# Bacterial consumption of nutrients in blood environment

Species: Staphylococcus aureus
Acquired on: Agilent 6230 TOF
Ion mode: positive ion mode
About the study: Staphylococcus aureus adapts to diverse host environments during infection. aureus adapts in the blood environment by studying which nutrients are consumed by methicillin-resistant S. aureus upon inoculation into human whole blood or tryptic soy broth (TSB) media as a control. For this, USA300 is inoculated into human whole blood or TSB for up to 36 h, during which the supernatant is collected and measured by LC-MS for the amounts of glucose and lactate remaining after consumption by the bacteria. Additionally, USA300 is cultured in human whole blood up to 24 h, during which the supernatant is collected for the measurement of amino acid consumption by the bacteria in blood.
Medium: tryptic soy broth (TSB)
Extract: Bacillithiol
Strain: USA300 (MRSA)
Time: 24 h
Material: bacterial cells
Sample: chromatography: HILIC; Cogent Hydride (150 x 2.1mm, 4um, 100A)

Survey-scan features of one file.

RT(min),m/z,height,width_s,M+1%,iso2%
7.31,957.669,6.2e3,60,-,-
7.31,329.290,5.9e3,28,-,-
7.34,499.977,1.9e4,15,-,-
7.34,635.949,1.2e4,16,-,-
7.34,771.921,9.0e3,15,-,-
7.34,275.053,6.6e3,110,-,-
7.34,907.893,6.5e3,15,-,-
7.34,625.921,6.1e3,15,-,-
7.34,557.935,5.9e3,14,-,-
7.36,274.034,3.6e4,11,-,-
7.36,364.004,2.9e4,13,11,-
7.36,431.991,2.5e4,13,-,-
7.36,297.084,2.1e4,10,-,-
7.36,259.109,1.9e4,12,-,-
7.36,433.061,1.5e4,10,-,-
7.36,365.074,1.4e4,10,-,-
7.36,567.964,1.4e4,15,-,-
7.36,637.018,7.1e3,11,-,-
7.36,489.949,7.0e3,13,-,-
7.36,276.126,6.6e3,10,-,-
7.36,421.962,6.5e3,14,-,-
7.36,502.118,6.3e3,7,-,-
7.36,264.005,6.1e3,10,-,-
7.38,228.027,5.3e4,12,8,-
7.38,218.081,3.8e4,12,12,-
7.38,298.148,3.5e4,11,15,-
7.38,242.094,1.8e4,12,-,-
7.38,501.048,1.1e4,9,-,-
7.38,556.095,1.0e4,13,-,-
7.38,569.033,1.0e4,11,-,-
7.38,703.935,9.2e3,16,-,-
7.38,286.071,7.6e3,12,-,-
7.38,839.906,7.4e3,16,-,-
7.38,692.066,6.4e3,14,-,-
7.39,420.121,1.8e4,11,20,-
7.39,269.055,1.1e4,12,-,-
7.39,624.080,7.7e3,13,-,-
7.39,625.151,6.9e3,9,-,-
7.39,353.976,6.6e3,13,-,-
7.39,693.136,6.4e3,10,-,-
7.41,283.077,4.5e4,81,-,-
7.41,488.108,1.2e4,12,-,-
7.41,262.103,6.8e3,14,-,-
7.43,324.103,2.3e4,83,-,-
7.43,216.928,1.8e4,144,-,-
7.43,717.335,1.0e4,7,-,-
7.44,351.064,3.3e4,68,15,-
7.44,419.051,2.8e4,67,15,-
7.44,341.119,1.5e4,84,-,-
7.49,487.039,1.5e4,64,-,-
7.49,165.104,9.9e3,14,-,-
7.49,177.029,6.0e3,14,-,-
7.51,183.093,7.2e3,56,-,-
7.54,133.065,1.1e4,9,-,-
7.58,555.025,9.9e3,63,-,-
7.58,623.012,7.2e3,61,-,-
7.59,167.096,1.9e4,81,-,-
7.61,183.094,7.5e3,8,-,-
7.64,206.080,5.9e3,16,-,-
7.66,440.220,1.3e4,140,43,-
7.66,558.862,6.7e3,20,-,-
7.66,690.998,6.3e3,58,-,-
7.68,143.082,1.7e4,18,-,-
7.68,165.101,1.2e4,5,-,-
7.69,72.081,7.8e3,140,-,-
7.71,206.084,7.1e3,8,-,-
7.73,349.191,1.5e4,159,-,-
7.73,231.156,6.7e3,24,-,-
7.76,203.188,2.2e4,59,-,-
7.76,208.071,6.2e3,38,-,-
7.81,462.997,6.2e3,14,-,-
7.84,191.048,3.5e4,19,-,-
7.84,327.022,1.4e4,14,-,-
7.84,395.010,8.8e3,14,-,-
7.84,130.053,8.3e3,12,-,-
7.84,296.110,6.5e3,16,-,-
7.86,329.290,7.7e3,32,-,-
7.86,232.074,6.7e3,12,-,-
7.86,116.107,6.3e3,18,-,-
7.88,259.035,1.6e4,15,-,-
7.88,252.140,1.2e4,32,-,-
7.88,437.243,7.1e3,136,-,-
7.89,385.168,7.4e3,15,-,-
7.91,341.270,7.3e3,81,-,-
7.99,348.079,9.5e3,18,-,-
7.99,370.060,6.4e3,18,-,-
8.01,312.118,8.7e3,87,-,-
8.01,252.144,7.4e3,8,-,-
8.04,83.051,7.5e3,6,-,-
8.04,465.260,7.3e3,80,-,-
8.06,237.128,1.0e4,19,-,-
8.09,157.099,2.7e4,20,15,-
8.09,717.348,9.7e3,84,53,-
8.09,372.130,5.8e3,69,-,-
8.11,220.108,1.5e4,20,-,-
8.11,329.293,6.2e3,10,-,-
8.14,198.096,5.3e4,19,12,-
8.14,490.222,1.3e4,95,-,-
8.14,196.101,8.2e3,156,-,-
8.14,431.176,7.7e3,82,-,-
